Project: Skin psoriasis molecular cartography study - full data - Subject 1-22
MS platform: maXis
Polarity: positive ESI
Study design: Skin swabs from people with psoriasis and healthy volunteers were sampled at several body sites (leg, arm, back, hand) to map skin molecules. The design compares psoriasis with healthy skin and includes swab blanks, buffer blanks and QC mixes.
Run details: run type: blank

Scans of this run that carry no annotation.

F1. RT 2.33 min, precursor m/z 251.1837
medium (10-50%): 99.0769 101.0615 111.0769 115.1104 118.0924 119.0890 123.0485 135.0982 169.1145 175.1040 176.0228 182.1575 183.0912 189.1486 193.0894 194.0833 207.1264 217.1258 217.1612
tall (above 50% of base peak): 117.0925 215.0759 251.1850

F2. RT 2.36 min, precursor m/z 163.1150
short (below 10%): 105.0332 106.0390 118.0714 118.0942 143.9932 145.1322 146.0340
medium (10-50%): 107.0675 145.1150 146.1072
tall (above 50% of base peak): 163.1160

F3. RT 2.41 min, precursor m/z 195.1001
short (below 10%): 119.0506 176.9763 177.0865 177.1516
medium (10-50%): 135.0736 137.0958
tall (above 50% of base peak): 195.0999

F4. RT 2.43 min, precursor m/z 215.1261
short (below 10%): 101.0574 105.0347 105.0715 119.0840 137.0597 151.0724 153.1219 157.0840 173.1192 182.1197 196.0681 197.1155 198.1799 198.9515 199.0949 199.1376 205.0751
medium (10-50%): 157.1028 181.0873
tall (above 50% of base peak): 215.1240

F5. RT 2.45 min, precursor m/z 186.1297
short (below 10%): 79.0538 93.0364 110.0365 123.0804 128.0733 139.1083 141.0901 143.1089 153.0913 167.0727 169.1226 170.0919 171.1029 180.1090
medium (10-50%): 127.0971 151.1109 167.1059 169.0828 181.1254 182.1238 186.1305
tall (above 50% of base peak): 163.1148

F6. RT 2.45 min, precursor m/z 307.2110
short (below 10%): 115.0790 137.0086 138.0074 164.0758 172.0160 197.1113 219.1059 224.1334 240.1171 249.1066 271.1607 288.0679 305.1317 305.1863
medium (10-50%): 121.0126 153.0044 155.0186 175.1359 223.1166 239.1133
tall (above 50% of base peak): 171.0141 307.2112

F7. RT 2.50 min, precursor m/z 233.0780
short (below 10%): 99.0448 101.0539 121.0898 127.0753 156.1128 173.0836 179.0664 181.1224 186.0202 187.1098 197.1569 215.0584 215.1410 216.1096 217.1105 217.1451
tall (above 50% of base peak): 233.0798

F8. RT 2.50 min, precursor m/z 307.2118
short (below 10%): 115.0740 117.0898 121.0131 121.0631 135.0755 151.1446 157.0775 189.0242 207.1177 224.1245 237.0421 240.1172 249.1494 294.9058 305.1983
medium (10-50%): 153.0029 155.0150 171.0137 172.0140 223.1208 239.1151
tall (above 50% of base peak): 307.2112

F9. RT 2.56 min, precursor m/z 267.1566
short (below 10%): 107.9649 115.0719 117.0951 139.0755 150.0984 169.0790 169.1197 171.1096 182.1271 185.1305 206.0443 208.1419 209.0735 227.1330 229.0859 230.1216 231.1323 250.1577 251.1794 265.1302
medium (10-50%): 249.1464
tall (above 50% of base peak): 267.1530

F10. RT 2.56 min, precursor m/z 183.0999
short (below 10%): 101.0572 147.0788 155.0706 156.1388 165.0876 167.1026 177.9740
medium (10-50%): 105.9572 110.0355 141.0909 150.9461 159.9655 164.1158 166.0947 167.1583
tall (above 50% of base peak): 183.0997

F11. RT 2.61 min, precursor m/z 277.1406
short (below 10%): 99.1170 131.0887 137.0935 141.0901 141.1269 149.1410 158.1514 172.1503 177.0851 178.0760 179.0916 179.1510 235.1660 241.1511 243.2107 258.2263 275.2773
medium (10-50%): 171.1367 233.1281 259.1374 275.1572
tall (above 50% of base peak): 277.1402

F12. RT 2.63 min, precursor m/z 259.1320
short (below 10%): 81.0684 98.1025 122.1083 127.0771 137.0980 139.0742 141.0176 183.1422 194.9710 213.1559 223.1537 224.2299 225.1086 241.1428 241.1808
medium (10-50%): 111.0609 125.0952 129.1025 207.1349 235.9798 243.1207
tall (above 50% of base peak): 259.1300

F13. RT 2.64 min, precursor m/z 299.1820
medium (10-50%): 121.1003 123.0769 153.0923 167.1361 180.0166 193.1312 206.1646 213.1478 219.1409 227.0910 237.1121 239.1035 239.1593 241.1409 243.1790 265.2175 279.1535 281.2308 282.2154 297.1386 297.2538
tall (above 50% of base peak): 299.1806

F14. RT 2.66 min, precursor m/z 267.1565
short (below 10%): 95.0837 107.9666 117.0880 123.0832 129.0642 139.0766 141.0894 145.1010 162.1198 181.0806 182.1008 209.1158 215.1392 231.1283 233.1866 241.1429 247.1667 251.1904
medium (10-50%): 101.0587 233.1568 249.1435
tall (above 50% of base peak): 267.1555

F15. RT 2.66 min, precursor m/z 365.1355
short (below 10%): 106.0385 115.0756 117.0915 129.0516 136.0803 157.1202 165.9249 175.1352 197.1122 237.1088 243.0994 244.0993 249.1880 257.1202 280.1876 294.9370 297.2193 307.1540 309.1791 327.2852
medium (10-50%): 349.2580
tall (above 50% of base peak): 365.1372

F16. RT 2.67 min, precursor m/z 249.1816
short (below 10%): 93.0691 95.0850 97.0670 105.0684 107.0847 114.0941 115.1113 120.9885 121.0621 124.0742 128.0763 151.1495 166.1089 177.0076 191.1782 205.0511 208.2122 230.1263 231.1288 231.1679 233.1115
tall (above 50% of base peak): 249.1823

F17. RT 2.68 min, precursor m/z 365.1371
short (below 10%): 102.0647 115.0737 173.0598 175.1285 182.0633 183.0987 185.0906 191.1765 205.0402 205.0799 207.0630 237.1072 249.2079 293.2014 307.2291 308.2172 349.1935 349.2639 363.1519 363.1848 363.2169
tall (above 50% of base peak): 365.1368

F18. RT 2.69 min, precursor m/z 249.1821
short (below 10%): 101.0951 113.1039 117.0950 125.0920 133.1025 135.1157 136.0672 152.0776 153.1354 155.1463 158.1266 172.1424 191.1042 191.1490 191.1814 192.0677 193.0174 202.1695 208.2091 213.1162 231.1785
tall (above 50% of base peak): 249.1835

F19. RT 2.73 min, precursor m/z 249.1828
short (below 10%): 117.0901 147.0619 155.0804 168.9538 171.1160 191.1252 191.1774 195.1240 208.2077 210.1576 232.1515 233.1260
tall (above 50% of base peak): 249.1824

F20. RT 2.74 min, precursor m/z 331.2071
short (below 10%): 95.0290 107.0543 107.0843 117.0727 123.0800 131.0880 149.1291 150.0630 153.0927 181.1268 184.1660 191.1797 223.0599 223.1333 251.2786 295.2275 297.0755 313.2938 315.1199 329.1959
tall (above 50% of base peak): 149.0595 331.2080

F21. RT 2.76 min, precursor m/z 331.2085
short (below 10%): 86.1026 95.0165 95.0837 99.0615 105.0324 111.0859 117.0712 121.0655 150.0640 171.0979 179.1019 223.0653 233.1303 251.2707 259.1538 259.1720 263.1301 313.2881 315.1197 329.2019
tall (above 50% of base peak): 149.0597 331.2084

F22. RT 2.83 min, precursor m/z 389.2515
short (below 10%): 115.0776 125.1346 149.0219 153.0699 155.1053 246.0744 251.1080 258.9712 261.0652 277.1433 289.1411 291.1574 303.1935 355.0854 371.2726 372.2330 372.9682 387.1024 387.1809 387.2935
medium (10-50%): 387.2310
tall (above 50% of base peak): 389.2506

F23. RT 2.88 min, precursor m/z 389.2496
short (below 10%): 165.9255 167.0305 173.0776 181.1205 190.9977 195.1011 211.0986 218.9538 287.8359 297.0171 299.0566 299.2508 305.1808 306.0643 322.2386 329.2764 332.1856 367.1992 387.1501 387.3647
medium (10-50%): 387.2285
tall (above 50% of base peak): 389.2505

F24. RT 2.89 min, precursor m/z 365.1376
short (below 10%): 95.0167 97.0707 152.0780 157.1241 158.1318 175.1323 197.1244 217.0898 219.2078 226.9532 233.1747 237.1112 243.0962 247.0941 250.0788 279.1650 296.9985 309.1711 328.2674 349.2648
medium (10-50%): 363.2176
tall (above 50% of base peak): 365.1373

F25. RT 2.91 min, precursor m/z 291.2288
short (below 10%): 104.1074 115.0391 125.0980 137.0970 161.0583 207.0936 219.0648 227.1244 255.1643 255.2293 275.1468
tall (above 50% of base peak): 291.2300

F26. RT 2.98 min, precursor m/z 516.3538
short (below 10%): 87.0377 121.0664 133.0877 159.1074 175.1378 226.9519 247.2077 292.2355 295.1136 315.1937 331.2205 371.1741 373.2326 374.1983
medium (10-50%): 103.0366 179.1025 209.1162 275.2316 291.2313 373.1906 499.3163
tall (above 50% of base peak): 516.3508

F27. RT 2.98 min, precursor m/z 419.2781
short (below 10%): 171.1382 189.0146 217.0788 223.0904 233.0771 233.1026 263.0767 273.1595 279.1172 285.2413 306.1662 318.2824 321.0553 333.0218 341.2752 371.2159 374.0627 383.1567 400.2651 417.1945
medium (10-50%): 417.2580
tall (above 50% of base peak): 419.2728

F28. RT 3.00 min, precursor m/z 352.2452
medium (10-50%): 97.0519 115.1140 127.0757 158.9652 164.1030 172.0332 181.0822 216.9241 253.1498 279.1473 290.9104 291.1646 304.2620 313.2953 332.3080 337.2392 350.3169
tall (above 50% of base peak): 180.0971 194.1133 210.1113 331.3036 350.2020

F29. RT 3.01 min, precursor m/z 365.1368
short (below 10%): 117.0910 162.9935 163.0108 195.1210 196.8618 215.1679 223.1032 227.9516 260.9316 277.1377 283.0927 308.2406 347.2698 347.3096 349.1941 349.2566 351.2377 363.1819 363.2135 363.2476
medium (10-50%): 157.1235
tall (above 50% of base peak): 365.1352

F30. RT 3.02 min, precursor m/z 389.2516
short (below 10%): 101.0582 107.9641 141.0882 144.0123 149.0259 197.0793 213.1055 225.0434 229.1141 234.9768 246.2413 251.0826 273.1626 277.2003 307.1589 311.2169 319.3409 351.2353 355.0773 387.2796
medium (10-50%): 387.2366
tall (above 50% of base peak): 389.2509
